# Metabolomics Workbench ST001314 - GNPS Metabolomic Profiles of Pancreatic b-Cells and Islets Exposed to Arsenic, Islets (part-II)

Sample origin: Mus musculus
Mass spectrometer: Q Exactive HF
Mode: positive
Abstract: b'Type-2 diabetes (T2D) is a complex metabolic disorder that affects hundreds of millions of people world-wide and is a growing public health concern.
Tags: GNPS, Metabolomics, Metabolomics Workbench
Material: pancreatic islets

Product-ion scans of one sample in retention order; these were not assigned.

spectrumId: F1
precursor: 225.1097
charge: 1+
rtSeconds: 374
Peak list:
	225.1118: 100
	210.9516: 15
	193.0858: 11
	178.9645: 7
	160.9539: 3
	150.9699: 3
	132.9037: 7
	100.1126: 4
	84.9600: 13
	55.9352: 3
END

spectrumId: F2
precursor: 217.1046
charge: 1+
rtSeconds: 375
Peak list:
	217.1041: 100
	203.0598: 4
	203.0163: 73
	202.9635: 11
	199.0223: 6
	188.9997: 17
	187.0190: 4
	186.9683: 4
	185.0065: 23
	175.0275: 3
	173.0053: 14
	170.9905: 5
	154.9960: 4
	84.9593: 6
END

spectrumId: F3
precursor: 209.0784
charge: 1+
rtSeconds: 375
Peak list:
	209.0746: 100
	191.0630: 3
	181.0091: 3
	177.0091: 4
	165.0479: 39
	163.0324: 5
	162.9997: 27
	149.0120: 3
	144.9942: 11
	116.9999: 3
	102.9703: 9
	98.9863: 6
	84.9596: 63
END

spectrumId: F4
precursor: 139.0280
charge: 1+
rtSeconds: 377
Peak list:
	125.0390: 19
	121.0401: 6
	120.9807: 6
	120.9627: 4
	114.0884: 20
	114.0727: 4
	111.0227: 25
	106.9628: 11
	102.9704: 21
	97.0642: 5
	96.0781: 8
	90.9521: 8
	88.9524: 67
	84.9595: 90
	74.0964: 100
END

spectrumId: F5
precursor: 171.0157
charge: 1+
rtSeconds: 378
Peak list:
	158.0169: 45
	157.0179: 100
	155.0020: 6
	143.0020: 7
	129.9858: 5
	128.9862: 11
	114.9709: 6
	112.9656: 8
	89.0708: 9
	88.9525: 26
	78.9496: 5
	72.0444: 5
END

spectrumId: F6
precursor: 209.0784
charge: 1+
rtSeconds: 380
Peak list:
	209.0779: 100
	177.0079: 3
	163.0024: 25
	149.0110: 4
	144.9907: 14
	116.9981: 4
	102.9701: 9
	98.9866: 7
	84.9596: 73
END

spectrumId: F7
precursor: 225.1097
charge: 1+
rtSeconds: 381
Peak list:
	225.1113: 100
	210.9505: 14
	193.0834: 20
	178.9661: 5
	170.9173: 2
	160.9586: 4
	137.0952: 3
	137.0576: 3
	132.9591: 4
	132.9029: 6
	84.9599: 10
	80.1133: 2
END

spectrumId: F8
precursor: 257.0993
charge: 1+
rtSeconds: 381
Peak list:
	257.0997: 78
	243.9312: 8
	243.0527: 41
	242.9291: 100
	234.9246: 12
	232.9445: 4
	228.9579: 4
	225.0405: 9
	224.9175: 12
	218.9282: 7
	217.0738: 11
	216.9131: 16
	214.9334: 10
	210.9502: 12
	204.9501: 9
	200.9175: 14
	199.0642: 18
	196.9222: 5
	186.9391: 5
	182.9074: 7
	84.9596: 26
END

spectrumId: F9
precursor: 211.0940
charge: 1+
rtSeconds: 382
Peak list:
	211.0928: 100
	196.9970: 8
	193.0815: 4
	179.0275: 10
	168.9455: 4
	164.9785: 4
	164.9478: 9
	153.0518: 9
	151.0761: 5
	150.9693: 15
	132.9585: 12
	132.9030: 7
	123.0415: 32
	118.9422: 4
	104.9635: 5
	84.9599: 10
	81.0875: 3
	80.9477: 6
	76.0356: 4
END

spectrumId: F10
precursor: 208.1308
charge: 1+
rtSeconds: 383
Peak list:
	208.1328: 20
	181.0087: 5
	177.0104: 6
	163.0020: 42
	149.0120: 5
	144.9939: 17
	120.9806: 4
	116.9971: 5
	102.9699: 16
	98.9866: 8
	84.9596: 100
END

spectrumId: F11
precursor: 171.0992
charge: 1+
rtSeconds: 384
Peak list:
	171.0990: 100
	158.0167: 13
	157.0180: 20
	143.0014: 2
	112.9655: 1
	111.8853: 1
	96.9599: 2
	89.0713: 2
	88.9523: 5
END

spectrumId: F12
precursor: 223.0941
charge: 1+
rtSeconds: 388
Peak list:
	223.0936: 100
	208.9575: 9
	205.0863: 14
	195.9781: 10
	192.9648: 6
	191.9791: 3
	191.0271: 4
	190.9932: 5
	177.9645: 26
	177.0569: 3
	167.9716: 5
	165.9594: 5
	163.9772: 10
	163.0283: 6
	162.9958: 15
	162.1276: 4
	159.9832: 3
	159.9562: 4
	149.9610: 8
	149.0235: 6
	145.9667: 11
	144.9918: 5
	127.9558: 4
	105.9345: 4
	104.9506: 6
	102.9703: 7
	90.9470: 6
	84.9597: 32
END

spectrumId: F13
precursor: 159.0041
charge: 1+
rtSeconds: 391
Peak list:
	147.0424: 8
	147.0200: 20
	146.9929: 76
	146.9727: 32
	144.9978: 9
	133.0642: 11
	133.0247: 20
	132.9778: 10
	132.9585: 45
	131.9524: 8
	130.9815: 12
	129.0305: 85
	127.0346: 41
	121.9500: 8
	119.0321: 7
	119.0179: 11
	118.9609: 8
	116.9653: 21
	115.0145: 100
	114.9483: 31
	113.0187: 12
	103.9389: 8
	98.9575: 8
	96.9376: 43
	92.9493: 8
	88.0215: 10
	84.9595: 9
	80.9449: 9
END

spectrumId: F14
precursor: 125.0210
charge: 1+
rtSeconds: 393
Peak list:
	111.0232: 100
	97.0073: 17
	93.0125: 11
	78.9968: 4
END

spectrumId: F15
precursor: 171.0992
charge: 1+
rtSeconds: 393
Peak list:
	171.0988: 100
	158.0170: 30
	157.0177: 45
	155.0029: 3
	143.0023: 2
	129.9851: 3
	128.9861: 6
	114.9705: 3
	112.9656: 5
	96.9607: 2
	89.0704: 5
	88.9526: 11
	78.9498: 3
	72.0443: 2
END

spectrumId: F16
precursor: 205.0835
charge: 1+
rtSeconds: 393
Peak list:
	205.0825: 68
	191.9702: 34
	190.9958: 100
	187.0001: 6
	177.9560: 42
	176.9803: 7
	175.0000: 4
	172.9849: 11
	163.9768: 20
	163.0022: 15
	159.9455: 7
	159.0129: 4
	158.9641: 8
	145.9662: 21
	144.9921: 9
	127.9559: 8
	102.9476: 5
	96.9624: 6
	84.9596: 13
	83.9293: 5
END

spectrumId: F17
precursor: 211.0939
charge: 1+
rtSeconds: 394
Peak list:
	211.0923: 100
	196.9989: 8
	193.1323: 5
	193.0872: 8
	188.1947: 5
	182.9831: 5
	179.0672: 7
	179.0283: 9
	168.9469: 9
	164.9487: 5
	153.0583: 4
	151.0758: 7
	150.9684: 21
	146.9683: 7
	137.0583: 5
	132.9596: 12
	132.9036: 9
	123.0416: 28
	104.9636: 9
	84.9596: 13
	80.9482: 8
END

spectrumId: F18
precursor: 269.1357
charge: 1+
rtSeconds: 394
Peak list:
	255.0538: 5
	240.9091: 12
	237.0422: 13
	228.9074: 5
	222.9752: 11
	222.8996: 9
	219.0336: 8
	210.8962: 5
	192.9643: 6
	181.0832: 100
	123.0417: 53
	84.9598: 19
END

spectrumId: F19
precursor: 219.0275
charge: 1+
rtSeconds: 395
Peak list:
	205.0116: 100
	191.0603: 4
	190.9948: 16
	187.0000: 14
	175.0011: 15
	84.9596: 6
END

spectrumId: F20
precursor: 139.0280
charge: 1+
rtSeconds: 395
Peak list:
	125.0391: 15
	120.9807: 7
	114.0889: 21
	111.0233: 21
	106.9630: 11
	102.9701: 13
	97.0641: 6
	96.0784: 7
	90.9519: 5
	88.9524: 61
	84.9595: 75
	74.0963: 100
END

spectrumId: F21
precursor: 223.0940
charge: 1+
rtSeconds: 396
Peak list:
	223.0951: 77
	208.9573: 8
	206.0448: 8
	205.0833: 14
	205.0434: 100
	195.9780: 9
	191.9826: 5
	178.0505: 5
	177.9978: 5
	177.9649: 27
	177.0481: 70
	164.0400: 38
	163.9762: 12
	163.0318: 25
	162.9982: 12
	149.9607: 4
	149.0230: 7
	145.9665: 10
	144.9909: 4
	134.9604: 4
	105.9349: 5
	104.9510: 4
	102.9704: 6
	90.9475: 5
	84.9597: 29
END

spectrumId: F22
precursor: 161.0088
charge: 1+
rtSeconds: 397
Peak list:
	161.0102: 26
	159.0132: 95
	147.0203: 18
	146.9929: 75
	146.9728: 34
	144.9974: 12
	133.0632: 13
	133.0251: 22
	132.9772: 9
	132.9585: 49
	130.9812: 13
	129.0303: 89
	128.9637: 8
	127.0343: 40
	121.9501: 6
	119.0311: 8
	119.0172: 9
	116.9655: 26
	116.0525: 7
	115.0145: 100
	114.9485: 28
	113.0186: 16
	103.9391: 10
	98.9574: 9
	96.9377: 41
	92.9490: 6
	88.0212: 9
	80.9450: 12
END

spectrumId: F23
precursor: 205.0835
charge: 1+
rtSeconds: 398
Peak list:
	205.0817: 29
	191.9701: 33
	190.9958: 100
	177.9564: 41
	176.9796: 8
	175.0013: 5
	172.9847: 11
	163.9766: 20
	163.0028: 18
	159.9459: 7
	159.0144: 5
	158.9642: 8
	145.9663: 22
	144.9919: 9
	127.9555: 7
	102.9479: 4
	96.9625: 6
	84.9597: 15
	83.9295: 5
END

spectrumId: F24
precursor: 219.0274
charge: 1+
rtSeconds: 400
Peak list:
	219.0239: 12
	205.0115: 100
	203.1414: 5
	190.9948: 16
	186.9996: 16
	175.0012: 17
	156.9912: 4
	84.9597: 5
END

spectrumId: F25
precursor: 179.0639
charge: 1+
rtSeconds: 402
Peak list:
	179.0636: 100
	164.0396: 11
	159.0133: 4
	151.0086: 2
	150.9671: 7
	147.9649: 2
	147.0184: 4
	146.9942: 3
	146.9717: 2
	137.0289: 2
	136.9529: 4
	132.9984: 4
	132.9562: 9
	122.9736: 3
	119.0179: 8
	118.9424: 5
	116.9619: 3
	105.0035: 2
	104.9630: 8
	103.9392: 3
	102.9701: 2
	90.9474: 6
	88.9521: 3
	86.9649: 2
	86.9546: 4
	84.9596: 12
	74.9524: 2
	72.9367: 3
END

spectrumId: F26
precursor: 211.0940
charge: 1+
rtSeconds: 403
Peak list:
	211.0932: 100
	196.9967: 8
	179.0629: 3
	179.0272: 8
	178.9624: 4
	164.9463: 6
	151.0734: 6
	150.9677: 11
	137.0578: 4
	136.9527: 5
	132.9576: 9
	132.9027: 5
	123.0417: 23
	122.9728: 3
	104.9621: 5
	84.9588: 8
	80.9473: 5
	74.9528: 3
END

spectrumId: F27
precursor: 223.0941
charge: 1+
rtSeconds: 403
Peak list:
	223.0934: 100
	218.8794: 3
	208.9562: 8
	205.0829: 8
	195.9772: 10
	192.9664: 4
	191.9785: 4
	191.0269: 4
	177.9894: 5
	177.9646: 32
	167.9713: 6
	163.9768: 16
	163.0278: 7
	162.9971: 15
	162.9669: 5
	159.9826: 5
	149.9621: 11
	149.0230: 9
	145.9674: 16
	144.9898: 5
	134.9614: 4
	105.9343: 6
	104.9516: 4
	102.9700: 5
	97.0665: 3
	90.9470: 7
	84.9597: 37
END

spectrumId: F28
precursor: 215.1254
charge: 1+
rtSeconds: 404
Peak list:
	215.1260: 100
	204.9415: 3
	201.0408: 7
	200.9861: 3
	200.9512: 5
	187.0237: 5
	186.9354: 6
	182.9370: 4
	182.9024: 20
	176.9399: 2
	172.9517: 4
	168.9260: 3
	159.0310: 3
	158.9285: 2
	158.0275: 4
	157.0260: 6
	142.0038: 7
	141.0008: 3
	132.9027: 19
	84.9596: 8
	74.0961: 6
END

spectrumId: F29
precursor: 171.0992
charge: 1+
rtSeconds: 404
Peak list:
	171.0997: 11
	158.0169: 58
	157.0177: 100
	155.0022: 6
	143.0018: 7
	129.9855: 7
	128.9865: 10
	115.9702: 5
	114.9708: 9
	112.9657: 9
	89.0709: 9
	88.9525: 24
	78.9497: 6
	72.0445: 5
END

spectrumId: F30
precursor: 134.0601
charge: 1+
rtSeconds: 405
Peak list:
	134.0597: 19
	120.9807: 4
	102.9701: 17
	84.9596: 100
END

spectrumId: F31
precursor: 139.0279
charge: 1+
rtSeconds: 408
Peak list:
	125.0391: 20
	120.9797: 5
	120.9621: 4
	114.0892: 20
	112.9659: 5
	111.0800: 4
	111.0236: 23
	106.9630: 11
	102.9698: 12
	96.0780: 8
	93.0137: 5
	90.9522: 6
	88.9525: 59
	84.9596: 68
	74.0964: 100
END

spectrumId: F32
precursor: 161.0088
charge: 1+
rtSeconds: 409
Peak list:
	161.0099: 23
	159.0132: 76
	156.9974: 8
	147.0204: 18
	146.9931: 65
	146.9729: 28
	144.9983: 9
	133.0637: 10
	133.0246: 20
	132.9774: 7
	132.9587: 45
	130.9816: 16
	129.0305: 88
	128.9642: 6
	127.0347: 40
	119.0322: 7
	119.0182: 10
	116.9659: 21
	116.0527: 8
	115.0145: 100
	114.9486: 30
	113.0189: 14
	103.9393: 8
	98.9577: 8
	96.9377: 41
	92.9494: 7
	88.0210: 12
	80.9452: 8
END

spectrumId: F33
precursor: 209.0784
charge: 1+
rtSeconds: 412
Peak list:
	209.0777: 38
	181.0108: 5
	177.0084: 6
	163.0025: 44
	149.0126: 5
	144.9940: 18
	116.9989: 6
	102.9702: 14
	98.9865: 9
	84.9597: 100
END

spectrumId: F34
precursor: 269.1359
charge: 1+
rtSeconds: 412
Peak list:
	269.1376: 100
	240.9093: 13
	237.1120: 6
	222.9761: 5
	222.9005: 6
	211.0949: 4
	210.8988: 4
	195.1008: 7
	192.9654: 4
	181.0833: 75
	143.1183: 4
	123.0412: 43
	84.9598: 7
END

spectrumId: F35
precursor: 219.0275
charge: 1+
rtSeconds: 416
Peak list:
	205.0115: 100
	190.9949: 19
	186.9999: 15
	175.0014: 16
	172.9498: 4
	156.9912: 4
	84.9597: 4
END

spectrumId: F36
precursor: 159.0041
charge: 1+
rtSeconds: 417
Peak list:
	147.0207: 17
	146.9938: 60
	146.9734: 28
	144.9982: 8
	133.0654: 9
	133.0255: 22
	132.9779: 10
	132.9592: 42
	131.9529: 6
	130.9819: 14
	129.0303: 94
	127.0345: 45
	121.9500: 5
	119.9510: 7
	119.0321: 8
	119.0176: 7
	116.9656: 21
	116.0532: 6
	115.0146: 100
	114.9481: 26
	113.0188: 15
	102.9482: 6
	98.9581: 7
	96.9375: 40
	92.9502: 7
	88.0216: 9
	84.9596: 8
	80.9454: 9
END

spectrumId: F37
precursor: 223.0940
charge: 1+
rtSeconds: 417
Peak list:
	223.0934: 100
	208.9577: 9
	205.0852: 8
	205.0468: 3
	195.9764: 6
	192.9638: 4
	191.9811: 6
	191.0273: 6
	190.9929: 5
	181.9910: 6
	177.9918: 5
	177.9664: 31
	174.9575: 4
	167.9709: 6
	163.9761: 15
	163.0279: 8
	162.9975: 15
	159.9824: 4
	159.9532: 4
	149.9613: 13
	149.0232: 9
	145.9669: 15
	144.9909: 5
	127.9567: 5
	105.9341: 8
	104.9502: 4
	90.9476: 7
	84.9596: 31
END

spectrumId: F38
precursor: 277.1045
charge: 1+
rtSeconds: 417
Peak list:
	267.1121: 4
	262.9828: 11
	262.9286: 11
	249.1006: 100
	248.9334: 14
	247.0822: 8
	244.9266: 10
	235.0470: 4
	231.0917: 27
	230.9233: 5
	217.0362: 5
	209.0684: 14
	203.0589: 5
	191.0587: 72
	189.0872: 8
	189.0460: 6
	173.0492: 8
	151.0272: 15
	147.0341: 4
	133.0169: 44
	131.0006: 7
	115.0070: 20
	112.9907: 9
	84.9589: 7
	56.9648: 15
END

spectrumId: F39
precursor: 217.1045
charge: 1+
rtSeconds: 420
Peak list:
	217.1028: 100
	203.0159: 75
	202.9629: 11
	199.0195: 6
	188.9998: 18
	187.0187: 4
	186.9673: 6
	185.0800: 3
	185.0060: 27
	173.0053: 13
	170.9894: 5
	160.9167: 3
	156.1017: 3
	155.0700: 4
	154.9948: 5
	84.9590: 6
END

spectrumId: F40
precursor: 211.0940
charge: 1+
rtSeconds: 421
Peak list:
	211.0927: 100
	196.9959: 11
	193.0907: 7
	179.0655: 9
	179.0275: 16
	168.9479: 6
	165.0073: 6
	164.9492: 6
	150.9689: 22
	150.9391: 5
	150.0650: 4
	132.9586: 15
	132.9030: 7
	123.0422: 26
	118.9425: 6
	104.9634: 8
	90.9478: 5
	86.9549: 8
	84.9594: 17
	81.0699: 4
	80.9480: 12
END

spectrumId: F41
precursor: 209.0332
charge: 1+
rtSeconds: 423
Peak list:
	191.0674: 8
	181.0080: 4
	177.0081: 5
	163.0017: 39
	149.0123: 5
	144.9940: 17
	116.9989: 5
	102.9701: 16
	98.9863: 9
	84.9596: 100
END

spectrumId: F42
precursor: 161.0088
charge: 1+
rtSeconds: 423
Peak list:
	161.0102: 19
	159.0131: 73
	147.0424: 7
	147.0207: 16
	146.9932: 56
	146.9731: 24
	144.9986: 6
	133.0647: 7
	133.0242: 20
	132.9775: 8
	132.9588: 36
	131.9532: 5
	130.9816: 13
	129.0303: 85
	127.0345: 44
	121.9497: 6
	119.0312: 7
	119.0173: 7
	116.9653: 18
	115.0144: 100
	114.9478: 25
	113.0188: 16
	103.9395: 6
	102.9476: 5
	98.9574: 7
	96.9375: 35
	88.0213: 8
	80.9449: 9
END

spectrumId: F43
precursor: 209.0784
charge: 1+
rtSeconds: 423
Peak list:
	209.0781: 10
	191.0673: 8
	181.0086: 5
	177.0078: 5
	163.0020: 39
	149.0120: 5
	144.9938: 18
	116.9988: 5
	102.9700: 14
	98.9864: 9
	84.9596: 100
END

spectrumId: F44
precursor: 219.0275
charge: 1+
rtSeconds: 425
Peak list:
	219.0242: 12
	205.0114: 100
	203.1431: 4
	191.0596: 4
	190.9945: 19
	187.0003: 15
	175.0007: 16
	84.9596: 5
END

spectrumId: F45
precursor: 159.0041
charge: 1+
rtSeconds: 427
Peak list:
	156.9975: 4
	147.0434: 6
	147.0215: 17
	146.9936: 55
	146.9734: 21
	144.9990: 7
	133.0654: 7
	133.0249: 21
	132.9774: 7
	132.9594: 34
	130.9814: 12
	129.0303: 86
	127.0345: 43
	121.9508: 6
	119.9513: 5
	119.0187: 9
	118.9558: 6
	116.9655: 16
	115.0145: 100
	114.9484: 23
	113.0193: 12
	103.9396: 6
	101.0204: 5
	98.9574: 7
	96.9377: 35
	92.9497: 6
	88.0212: 8
	80.9450: 9
END

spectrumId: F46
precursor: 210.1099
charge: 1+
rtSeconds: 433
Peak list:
	210.1119: 100
	196.9249: 4
	192.1007: 18
	181.9874: 5
	179.0267: 5
	177.9956: 7
	177.9639: 5
	164.0066: 3
	163.9743: 19
	162.9999: 4
	159.9831: 5
	151.0398: 14
	150.9700: 8
	149.9620: 3
	146.9673: 3
	145.9666: 21
	136.9529: 4
	132.9582: 9
	132.9031: 6
	127.9567: 7
	123.0412: 11
	104.9503: 5
	102.9701: 4
	90.9480: 4
	85.9626: 4
	84.9595: 27
	83.9290: 4
	60.0809: 3
END

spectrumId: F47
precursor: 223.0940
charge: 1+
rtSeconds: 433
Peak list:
	223.0939: 100
	209.0411: 3
	208.9563: 5
	195.9770: 7
	192.9635: 4
	191.9814: 4
	191.0244: 6
	181.9918: 3
	177.9911: 3
	177.9648: 21
	167.9699: 4
	165.9520: 3
	163.9776: 10
	163.0731: 5
	163.0282: 5
	162.9967: 9
	159.9571: 3
	149.9608: 8
	149.0249: 5
	145.9670: 8
	134.9611: 3
	127.9556: 3
	105.9348: 5
	104.9508: 4
	102.9709: 3
	90.9476: 5
	84.9594: 24
	74.9527: 3
END

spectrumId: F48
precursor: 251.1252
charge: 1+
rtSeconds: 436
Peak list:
	237.9917: 6
	236.9906: 72
	233.1156: 5
	222.9756: 9
	220.9955: 9
	218.9803: 35
	207.9803: 8
	206.9796: 100
	205.0126: 8
	204.9654: 7
	193.0832: 71
	192.9638: 14
	188.9694: 37
	174.9546: 7
	98.9841: 15
END

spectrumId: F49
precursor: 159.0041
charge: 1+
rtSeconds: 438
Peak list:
	156.9976: 5
	147.0410: 8
	147.0199: 16
	146.9927: 48
	146.9728: 25
	144.9999: 8
	133.0638: 7
	133.0249: 20
	132.9772: 5
	132.9579: 33
	130.9816: 11
	129.0304: 90
	127.0347: 45
	121.9496: 7
	119.0322: 5
	119.0182: 9
	116.9650: 15
	115.0145: 100
	114.9483: 22
	113.0191: 13
	103.9393: 5
	102.9475: 5
	98.9564: 5
	96.9375: 30
	92.9496: 5
	88.0211: 6
	84.9591: 6
	80.9454: 8
END

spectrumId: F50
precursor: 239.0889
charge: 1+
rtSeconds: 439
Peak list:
	224.9725: 100
	224.9278: 10
	223.9394: 11
	221.1167: 16
	220.9745: 11
	208.9771: 22
	207.0992: 44
	206.9625: 26
	194.9598: 64
	192.9974: 12
	181.9160: 15
	176.9520: 14
	89.0594: 18
	84.9593: 21
	81.9613: 11
END

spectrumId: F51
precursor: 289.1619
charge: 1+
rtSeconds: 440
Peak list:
	289.1631: 100
	275.0769: 2
	260.9389: 13
	243.9318: 5
	242.9840: 3
	242.9285: 50
	228.9155: 2
	224.9212: 6
	220.9334: 12
	216.9135: 5
	216.1303: 4
	214.9352: 3
	204.9489: 2
	200.9176: 6
	182.9114: 2
	100.1119: 3
	90.9766: 25
	84.9596: 9
END
